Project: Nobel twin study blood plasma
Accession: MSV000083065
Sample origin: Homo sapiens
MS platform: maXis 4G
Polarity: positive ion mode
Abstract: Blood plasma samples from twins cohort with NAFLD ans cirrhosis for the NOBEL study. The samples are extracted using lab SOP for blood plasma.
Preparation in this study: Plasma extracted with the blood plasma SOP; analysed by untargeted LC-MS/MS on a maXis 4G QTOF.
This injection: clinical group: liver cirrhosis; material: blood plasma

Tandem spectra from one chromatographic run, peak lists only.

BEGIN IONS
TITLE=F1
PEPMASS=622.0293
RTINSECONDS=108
247.9353 4
274.9370 4
290.9259 4
311.9497 4
373.9650 4
429.2318 4
451.2143 16
540.0073 10
558.0198 6
622.0291 100
END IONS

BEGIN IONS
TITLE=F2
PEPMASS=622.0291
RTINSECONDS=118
227.9231 6
243.9457 5
267.9406 4
393.2140 8
413.9721 4
429.2358 5
451.2144 24
455.9866 4
540.0043 8
622.0289 100
END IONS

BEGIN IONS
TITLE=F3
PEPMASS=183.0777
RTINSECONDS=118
97.9684 4
113.9509 2
139.0501 9
141.9574 11
145.0149 6
159.9686 7
161.0649 13
163.0273 2
167.0722 11
183.0775 100
END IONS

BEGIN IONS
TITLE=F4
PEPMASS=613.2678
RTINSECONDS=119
437.2357 100
438.2402 20
439.2441 4
613.2686 55
END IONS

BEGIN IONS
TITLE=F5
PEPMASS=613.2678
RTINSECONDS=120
437.2357 100
438.2387 19
439.2422 4
613.2687 54
END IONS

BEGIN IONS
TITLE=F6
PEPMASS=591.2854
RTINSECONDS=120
87.0436 3
89.0590 51
133.0864 29
177.1128 14
265.1681 3
309.1982 3
371.2268 5
415.2544 100
416.2600 20
417.2517 4
END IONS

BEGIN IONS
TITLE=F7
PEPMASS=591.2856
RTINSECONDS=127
89.0588 37
133.0867 30
134.0906 6
177.1112 18
221.1412 7
283.1774 3
309.1922 2
371.2266 3
415.2538 100
416.2585 36
END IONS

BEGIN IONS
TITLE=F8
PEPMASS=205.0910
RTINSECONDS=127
126.0505 2
139.0513 5
145.0177 5
148.0581 4
161.0644 11
163.0227 5
183.0368 2
183.0779 12
189.0443 5
205.0911 100
END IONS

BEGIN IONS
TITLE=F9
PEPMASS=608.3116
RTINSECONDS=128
89.0589 10
133.0854 15
177.1117 4
415.2559 20
416.2496 3
429.2351 8
430.2322 3
437.2355 100
438.2430 6
608.3094 14
END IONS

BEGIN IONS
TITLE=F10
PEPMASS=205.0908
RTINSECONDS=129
84.9614 2
100.9893 2
139.0494 4
160.0527 1
161.0187 1
161.0636 14
163.0256 4
183.0783 10
185.0757 2
205.0906 100
END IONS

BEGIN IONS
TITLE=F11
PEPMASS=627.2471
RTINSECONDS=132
393.2070 20
451.1417 2
451.2153 100
452.2163 20
453.2187 5
627.2481 73
END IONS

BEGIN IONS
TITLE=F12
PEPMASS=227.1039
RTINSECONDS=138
117.0394 11
145.0205 14
161.0637 19
163.0321 9
183.0741 10
186.9570 7
189.0433 11
205.0921 28
207.0534 11
227.1033 100
END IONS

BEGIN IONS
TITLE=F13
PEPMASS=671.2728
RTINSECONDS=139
103.0399 3
437.2351 28
438.2411 6
495.2400 100
496.2469 19
497.2471 5
671.2740 57
END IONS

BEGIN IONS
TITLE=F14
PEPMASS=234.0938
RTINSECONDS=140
146.0416 21
146.9941 14
161.0626 29
168.0558 13
183.0733 17
189.9853 12
205.0894 11
212.0813 13
222.9398 14
234.0933 100
END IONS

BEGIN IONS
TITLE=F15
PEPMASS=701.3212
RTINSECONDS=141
307.8217 5
370.6688 5
378.0123 4
506.1211 5
525.2878 100
526.2921 33
527.2891 10
546.5938 5
644.0168 5
701.3204 82
END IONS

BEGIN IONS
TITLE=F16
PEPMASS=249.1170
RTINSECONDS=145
139.0041 8
161.0672 7
185.0434 5
189.0443 8
201.0232 5
203.0923 6
205.0921 11
218.0918 6
227.1040 40
249.1168 100
END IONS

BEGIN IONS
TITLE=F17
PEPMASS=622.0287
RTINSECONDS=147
232.9248 3
248.9155 4
267.9393 4
289.9460 3
309.9507 4
373.9677 3
475.9929 3
478.9786 4
540.0033 10
622.0289 100
END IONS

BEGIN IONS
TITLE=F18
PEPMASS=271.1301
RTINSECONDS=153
85.0290 14
139.0518 12
161.0647 13
189.0454 13
197.1199 13
213.1121 22
227.1056 18
233.0736 13
249.1192 42
271.1305 100
END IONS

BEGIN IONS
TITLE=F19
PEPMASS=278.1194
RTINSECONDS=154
155.0466 7
159.0504 11
161.0638 9
181.0631 11
183.0777 17
189.0439 8
196.0831 8
205.0922 11
227.1047 9
278.1196 100
END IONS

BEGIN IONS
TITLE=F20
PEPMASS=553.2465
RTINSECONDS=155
168.9454 2
321.1198 2
437.2377 11
438.2337 4
495.2385 16
496.2416 3
526.9967 4
527.5069 2
550.2987 2
553.2468 100
END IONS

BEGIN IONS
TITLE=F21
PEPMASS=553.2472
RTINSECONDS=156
437.2328 5
438.2429 2
495.2415 16
496.2440 4
498.4864 1
507.5012 1
527.0109 1
533.2678 1
550.2995 1
553.2473 100
END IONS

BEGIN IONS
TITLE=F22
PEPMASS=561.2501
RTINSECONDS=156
218.0402 8
281.0143 6
288.9392 6
309.1893 6
310.7526 6
318.1269 6
444.0639 14
447.0350 6
547.3392 6
561.2507 100
END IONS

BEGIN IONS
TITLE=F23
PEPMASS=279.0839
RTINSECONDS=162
134.9445 2
140.1402 2
177.0031 4
195.9949 2
230.0320 2
231.0328 2
238.9480 2
261.0743 23
262.0827 5
279.0849 100
END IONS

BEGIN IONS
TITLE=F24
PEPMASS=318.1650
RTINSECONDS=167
175.0631 2
184.0818 2
188.1074 3
193.0222 2
203.0770 2
221.1015 2
238.9980 2
283.1095 2
316.1548 3
318.1662 100
END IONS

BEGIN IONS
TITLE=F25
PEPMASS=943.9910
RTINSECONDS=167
202.0902 9
258.9721 9
293.9567 9
416.8986 10
481.5588 10
487.0831 9
688.0975 11
763.8824 10
926.7037 8
943.9942 100
END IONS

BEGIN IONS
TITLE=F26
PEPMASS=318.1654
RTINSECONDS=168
112.0875 5
171.9488 5
213.1041 6
226.0736 11
246.1383 5
257.1688 6
257.2479 5
283.1042 7
302.1026 5
318.1657 100
END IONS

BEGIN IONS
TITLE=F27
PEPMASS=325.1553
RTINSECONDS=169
131.0150 3
153.0228 3
176.0617 4
212.0402 4
237.1101 3
239.1245 3
250.1576 5
300.0418 3
323.1453 5
325.1579 100
END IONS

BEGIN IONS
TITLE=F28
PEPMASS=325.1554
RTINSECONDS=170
122.0621 5
125.0542 4
182.0811 4
251.0429 4
254.1349 4
273.0899 4
303.1489 4
307.1512 4
323.1485 4
325.1562 100
END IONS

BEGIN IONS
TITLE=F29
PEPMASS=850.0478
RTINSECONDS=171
248.8634 8
357.1291 5
431.1196 6
509.6780 5
543.9641 8
693.9838 6
767.1243 6
807.9952 100
809.0206 19
850.0441 15
END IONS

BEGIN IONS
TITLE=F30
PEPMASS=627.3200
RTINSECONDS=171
250.0429 2
274.1391 5
498.6991 2
498.9555 2
542.2452 2
569.3119 18
570.3152 9
624.0383 4
625.3362 2
627.3215 100
END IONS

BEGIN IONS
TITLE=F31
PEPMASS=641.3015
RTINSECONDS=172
103.0394 5
181.0471 6
191.1269 4
247.0679 5
251.9111 7
467.2064 4
525.2877 10
583.2867 31
584.2923 5
641.2979 100
END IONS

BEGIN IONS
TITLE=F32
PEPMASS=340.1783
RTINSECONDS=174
90.0628 2
133.0813 2
188.1031 3
210.1209 2
253.1475 2
266.0676 2
279.0715 2
324.0788 3
338.1754 4
340.1784 100
END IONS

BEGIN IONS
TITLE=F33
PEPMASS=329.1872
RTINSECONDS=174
80.0546 40
89.0610 67
133.0873 74
144.0769 100
159.0384 20
166.0885 66
188.1039 56
221.1375 25
327.1883 23
329.1917 35
END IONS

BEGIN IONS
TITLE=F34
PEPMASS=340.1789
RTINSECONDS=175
130.0862 2
168.8609 3
189.0424 4
193.0017 4
193.1445 3
249.0017 3
325.2118 3
338.0812 6
338.1988 3
340.1801 100
END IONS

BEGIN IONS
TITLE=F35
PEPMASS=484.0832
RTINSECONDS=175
125.0142 21
152.0266 34
154.0220 13
169.0027 15
198.0327 33
356.0561 51
357.0580 13
358.0526 14
466.0670 11
484.0854 100
END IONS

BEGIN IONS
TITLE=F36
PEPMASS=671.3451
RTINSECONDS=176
133.0862 2
266.1429 2
440.6802 2
515.5186 2
613.3441 24
614.3426 4
615.3107 2
633.2747 2
668.3889 2
671.3459 100
END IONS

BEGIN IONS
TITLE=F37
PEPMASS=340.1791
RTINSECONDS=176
113.0167 15
141.0087 15
169.0051 36
181.0788 15
210.9900 13
237.1014 14
242.9325 16
260.0373 14
295.0050 15
338.0822 100
END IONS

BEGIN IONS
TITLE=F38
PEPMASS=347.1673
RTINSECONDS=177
110.0590 5
162.9274 5
168.0825 5
210.1171 6
263.0814 9
265.1046 5
293.1430 5
327.0606 7
328.9109 5
347.1672 100
END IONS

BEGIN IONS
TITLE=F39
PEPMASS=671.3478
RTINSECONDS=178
227.0659 5
233.0479 5
321.2068 5
345.8423 5
421.0540 5
495.4979 4
512.9450 7
613.3368 17
614.3422 8
671.3510 100
END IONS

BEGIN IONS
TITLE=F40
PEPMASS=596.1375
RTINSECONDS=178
121.0285 38
130.0510 23
207.0657 18
230.0779 10
240.0627 12
253.0728 16
286.0554 31
316.1185 15
372.0858 16
596.1406 100
END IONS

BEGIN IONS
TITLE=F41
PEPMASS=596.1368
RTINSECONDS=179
121.0278 31
130.0507 16
230.0818 10
254.0798 16
286.0536 48
288.0639 7
316.1126 18
372.0880 27
475.1121 11
596.1405 100
END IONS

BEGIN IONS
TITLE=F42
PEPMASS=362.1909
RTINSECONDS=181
97.0102 7
130.0862 7
221.0637 8
221.1275 9
225.0607 7
257.0754 7
263.0599 7
283.0363 8
360.1919 10
362.1908 100
END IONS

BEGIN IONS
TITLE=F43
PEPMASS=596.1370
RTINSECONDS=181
97.0264 37
145.1028 41
253.0715 42
276.9158 47
281.9916 38
346.1228 41
364.9881 36
422.1911 40
423.1935 98
596.1367 100
END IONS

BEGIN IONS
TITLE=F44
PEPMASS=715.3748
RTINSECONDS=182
188.8052 6
188.9171 6
237.0900 8
355.6719 8
414.8836 6
441.1799 7
518.1325 7
657.3712 17
658.3660 11
715.3704 100
END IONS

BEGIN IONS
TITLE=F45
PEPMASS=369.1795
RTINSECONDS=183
144.0816 93
165.0235 72
179.0719 100
184.1333 77
193.1196 70
224.9688 84
251.1629 67
263.1019 67
293.1392 91
314.6689 95
END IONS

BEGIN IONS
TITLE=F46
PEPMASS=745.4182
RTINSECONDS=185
89.0521 4
187.0823 3
288.2128 3
401.9448 3
645.1011 3
646.6169 3
674.3381 3
710.2294 5
742.4602 3
745.4193 100
END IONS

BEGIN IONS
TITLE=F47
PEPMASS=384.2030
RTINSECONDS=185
89.0619 8
133.9852 5
144.0712 11
174.0772 6
182.9967 5
188.0966 5
298.1771 6
324.2298 6
382.2030 9
384.2062 100
END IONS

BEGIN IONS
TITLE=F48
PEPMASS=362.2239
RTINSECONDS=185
80.0541 24
89.0574 39
124.0859 20
133.0848 100
155.1010 47
177.1077 27
242.8018 15
273.1243 22
279.9741 18
333.1440 22
END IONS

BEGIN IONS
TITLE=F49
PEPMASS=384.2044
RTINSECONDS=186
89.0597 15
152.0586 9
173.0847 8
180.0795 9
188.0999 9
219.0652 8
265.1163 8
373.2249 10
382.2164 10
384.2042 100
END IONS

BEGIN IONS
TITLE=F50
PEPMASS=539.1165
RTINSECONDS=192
287.0565 26
316.1194 20
334.0812 42
453.1094 22
498.4900 45
507.5010 100
508.0012 29
519.5035 30
537.2207 20
539.1124 96
END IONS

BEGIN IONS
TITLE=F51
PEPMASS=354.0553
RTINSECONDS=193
134.0927 26
137.0059 80
169.0338 28
174.1358 17
198.0293 15
240.0457 24
276.0207 12
332.1135 17
335.2354 14
354.0590 100
END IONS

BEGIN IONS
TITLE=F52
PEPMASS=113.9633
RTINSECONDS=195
90.9478 23
113.9631 100
END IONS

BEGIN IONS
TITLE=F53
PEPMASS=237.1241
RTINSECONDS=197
155.0221 48
172.0448 25
180.0733 25
181.0808 28
184.8612 20
202.0904 58
203.0933 21
205.1099 49
229.1139 100
237.1238 76
END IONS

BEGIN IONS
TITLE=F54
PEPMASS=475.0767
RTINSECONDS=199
155.0276 44
184.0526 12
290.0970 35
291.1278 17
302.1816 12
367.0143 12
429.1570 12
473.2062 13
473.2489 13
475.0771 100
END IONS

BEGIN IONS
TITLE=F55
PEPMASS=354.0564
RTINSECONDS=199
137.0064 19
155.0232 47
157.0225 11
183.0226 20
200.0452 11
240.0515 12
276.0223 48
294.0325 16
323.1078 10
354.0593 100
END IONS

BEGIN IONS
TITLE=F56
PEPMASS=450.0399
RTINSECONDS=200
135.0550 14
136.0734 5
236.0343 45
253.0819 7
276.1651 15
336.0977 10
337.1026 7
370.0847 65
371.0862 18
450.0425 100
END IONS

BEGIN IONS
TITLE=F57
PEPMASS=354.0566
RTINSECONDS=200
121.0974 13
137.0056 23
155.0248 31
222.0413 14
249.0359 12
275.1345 18
276.0312 38
328.8631 15
352.0719 27
354.0579 100
END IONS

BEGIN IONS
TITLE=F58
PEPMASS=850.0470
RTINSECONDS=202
201.0863 7
227.9205 7
299.9295 8
314.0940 7
399.0829 6
675.9825 7
682.6387 8
807.9999 100
809.0034 19
850.0434 21
END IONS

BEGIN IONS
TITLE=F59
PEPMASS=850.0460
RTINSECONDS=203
212.9130 7
227.9196 7
245.9347 7
388.9893 7
602.9536 6
675.9826 15
807.8709 8
808.0045 100
809.0118 14
850.0572 27
END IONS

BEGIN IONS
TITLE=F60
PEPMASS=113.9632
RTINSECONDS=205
90.9480 11
113.9641 100
END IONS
